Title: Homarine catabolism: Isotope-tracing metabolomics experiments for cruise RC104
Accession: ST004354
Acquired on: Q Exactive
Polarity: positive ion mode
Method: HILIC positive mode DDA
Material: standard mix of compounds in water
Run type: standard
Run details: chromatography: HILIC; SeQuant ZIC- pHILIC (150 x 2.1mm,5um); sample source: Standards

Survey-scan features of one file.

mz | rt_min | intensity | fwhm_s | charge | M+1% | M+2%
289.958 | 8.71 | 1.4e4 | 14 | - | - | -
71.069 | 8.71 | 1.3e4 | 15 | - | - | -
115.095 | 8.71 | 1.1e4 | 64 | - | - | -
225.029 | 8.71 | 1.0e4 | 39 | - | - | -
121.958 | 8.71 | 9.6e3 | 48 | - | - | -
259.008 | 8.71 | 9.2e3 | 20 | - | - | -
83.101 | 8.71 | 7.9e3 | 11 | - | - | -
140.067 | 8.71 | 6.6e3 | 14 | - | - | -
226.021 | 8.73 | 1.2e4 | 28 | - | - | -
113.071 | 8.73 | 8.5e3 | 8 | - | - | -
315.300 | 8.73 | 8.2e3 | 17 | - | - | -
150.091 | 8.73 | 7.5e3 | 18 | - | - | -
185.077 | 8.76 | 2.0e4 | 93 | - | - | -
162.929 | 8.76 | 1.8e4 | 40 | - | - | -
239.964 | 8.76 | 1.1e4 | 21 | - | - | -
136.946 | 8.76 | 1.0e4 | 27 | - | - | -
119.040 | 8.76 | 9.2e3 | 33 | - | - | -
307.956 | 8.76 | 7.0e3 | 17 | - | - | -
165.064 | 8.78 | 2.0e4 | 31 | - | - | -
104.346 | 8.78 | 1.3e4 | 9 | - | - | -
122.970 | 8.78 | 1.1e4 | 18 | - | - | -
160.622 | 8.78 | 9.8e3 | 5 | - | - | -
165.030 | 8.78 | 8.9e3 | 28 | - | - | -
221.084 | 8.78 | 8.6e3 | 14 | - | - | -
266.955 | 8.78 | 7.1e3 | 5 | - | - | -
213.094 | 8.81 | 1.2e4 | 48 | - | - | -
114.105 | 8.81 | 1.2e4 | 54 | - | - | -
310.186 | 8.81 | 9.9e3 | 17 | - | - | -
237.001 | 8.81 | 9.0e3 | 30 | - | - | -
162.112 | 8.81 | 8.4e3 | 14 | - | - | -
104.126 | 8.83 | 2.2e4 | 6 | - | - | -
106.077 | 8.83 | 1.7e4 | 8 | - | - | -
222.024 | 8.83 | 1.5e4 | 18 | - | - | -
139.136 | 8.83 | 1.4e4 | 10 | - | - | -
323.216 | 8.83 | 1.3e4 | 14 | - | - | -
236.953 | 8.83 | 1.2e4 | 29 | - | - | -
104.057 | 8.83 | 9.6e3 | 6 | - | - | -
225.984 | 8.83 | 7.3e3 | 25 | - | - | -
418.952 | 8.83 | 6.6e3 | 14 | - | - | -
104.346 | 8.85 | 3.1e4 | 8 | - | - | -
